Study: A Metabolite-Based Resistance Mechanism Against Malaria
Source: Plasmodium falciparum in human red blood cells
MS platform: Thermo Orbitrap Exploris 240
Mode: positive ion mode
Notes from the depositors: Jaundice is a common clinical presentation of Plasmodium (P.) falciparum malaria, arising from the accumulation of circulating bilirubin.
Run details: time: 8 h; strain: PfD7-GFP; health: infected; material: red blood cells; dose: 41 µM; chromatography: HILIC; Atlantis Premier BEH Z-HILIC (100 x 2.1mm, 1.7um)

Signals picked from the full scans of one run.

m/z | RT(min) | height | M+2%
893.7059 | 15.98 | 1.3e5 | -
896.7012 | 15.98 | 1.2e5 | -
796.6846 | 15.98 | 1.2e5 | -
845.6617 | 15.98 | 9.9e4 | -
886.4697 | 15.98 | 9.0e4 | -
845.4415 | 15.98 | 6.5e4 | -
721.1433 | 16.00 | 2.6e5 | -
758.5501 | 16.00 | 1.8e5 | -
796.1040 | 16.00 | 1.7e5 | -
837.8858 | 16.00 | 1.6e5 | -
800.2624 | 16.00 | 1.6e5 | -
798.6318 | 16.00 | 1.5e5 | -
800.5259 | 16.00 | 1.3e5 | -
845.7181 | 16.00 | 1.2e5 | -
756.3477 | 16.00 | 1.2e5 | -
801.3641 | 16.00 | 1.1e5 | -
805.8447 | 16.00 | 1.1e5 | -
838.5535 | 16.00 | 8.7e4 | -
167.1539 | 16.00 | 6.6e4 | -
795.6342 | 16.00 | 6.2e4 | -
840.4424 | 16.01 | 2.9e5 | -
838.2754 | 16.01 | 1.7e5 | -
802.4194 | 16.01 | 1.4e5 | -
887.4686 | 16.01 | 1.4e5 | -
891.4703 | 16.01 | 1.3e5 | -
839.9434 | 16.01 | 1.2e5 | -
843.0562 | 16.01 | 1.1e5 | -
758.8006 | 16.01 | 7.6e4 | -
796.7367 | 16.03 | 2.3e5 | -
799.7904 | 16.03 | 1.6e5 | -
885.4649 | 16.03 | 1.5e5 | -
797.6329 | 16.03 | 1.5e5 | -
891.4086 | 16.03 | 1.2e5 | -
894.4112 | 16.03 | 1.2e5 | -
889.1150 | 16.03 | 1.0e5 | -
848.1073 | 16.03 | 9.0e4 | -
847.0508 | 16.03 | 8.0e4 | -
762.1481 | 16.03 | 7.2e4 | -
847.3281 | 16.05 | 7.6e4 | -
804.3675 | 16.05 | 7.3e4 | -
894.5813 | 16.05 | 6.6e4 | -
797.4223 | 16.06 | 5.0e5 | -
759.1007 | 16.06 | 1.8e5 | -
892.3513 | 16.06 | 1.4e5 | -
890.2923 | 16.06 | 7.6e4 | -
779.6998 | 16.08 | 3.6e5 | -
838.1634 | 16.08 | 1.6e5 | -
894.2319 | 16.08 | 1.6e5 | -
793.9982 | 16.08 | 1.5e5 | -
839.4423 | 16.08 | 1.4e5 | -
793.3127 | 16.08 | 1.4e5 | -
801.4706 | 16.08 | 1.2e5 | -
888.4093 | 16.08 | 1.1e5 | -
157.1332 | 16.08 | 6.2e4 | -
889.9394 | 16.09 | 2.5e5 | -
378.0571 | 16.09 | 2.0e5 | -
894.2905 | 16.09 | 1.8e5 | -
888.1157 | 16.09 | 1.4e5 | -
850.3348 | 16.09 | 1.3e5 | -
839.2193 | 16.09 | 7.4e4 | -
795.3652 | 16.11 | 1.6e5 | -
798.8415 | 16.11 | 1.3e5 | -
758.2002 | 16.11 | 1.0e5 | -
794.2593 | 16.11 | 9.7e4 | -
888.4675 | 16.11 | 8.3e4 | -
70.0650 | 16.11 | 6.6e4 | -
796.4211 | 16.12 | 2.0e5 | -
802.3667 | 16.12 | 1.5e5 | -
756.4493 | 16.12 | 1.1e5 | -
889.0575 | 16.12 | 9.5e4 | -
844.9972 | 16.12 | 7.9e4 | -
284.2063 | 16.12 | 7.7e4 | -
849.0518 | 16.12 | 6.7e4 | -
799.1058 | 16.14 | 5.4e5 | -
721.0488 | 16.14 | 2.1e5 | -
840.1658 | 16.14 | 1.4e5 | -
838.2176 | 16.14 | 8.6e4 | -
556.1370 | 16.14 | 8.2e4 | -
889.2318 | 16.14 | 7.2e4 | -
723.3352 | 16.15 | 2.9e5 | -
798.1057 | 16.15 | 2.0e5 | -
796.4739 | 16.15 | 2.0e5 | -
846.8300 | 16.15 | 1.9e5 | -
756.3998 | 16.15 | 1.8e5 | -
887.4656 | 16.15 | 1.6e5 | -
802.2606 | 16.15 | 1.4e5 | -
805.7920 | 16.15 | 1.3e5 | -
759.9488 | 16.15 | 1.1e5 | -
796.6331 | 16.15 | 1.1e5 | -
845.9990 | 16.15 | 8.7e4 | -
894.6423 | 16.15 | 8.1e4 | -
893.0578 | 16.17 | 3.4e5 | -
723.0964 | 16.17 | 3.0e5 | -
844.3295 | 16.17 | 2.4e5 | -
758.7006 | 16.17 | 1.3e5 | -
794.6831 | 16.17 | 1.3e5 | -
885.8555 | 16.17 | 1.2e5 | -
895.6425 | 16.17 | 9.1e4 | -
882.5197 | 16.17 | 8.0e4 | -
848.7755 | 16.17 | 7.3e4 | -
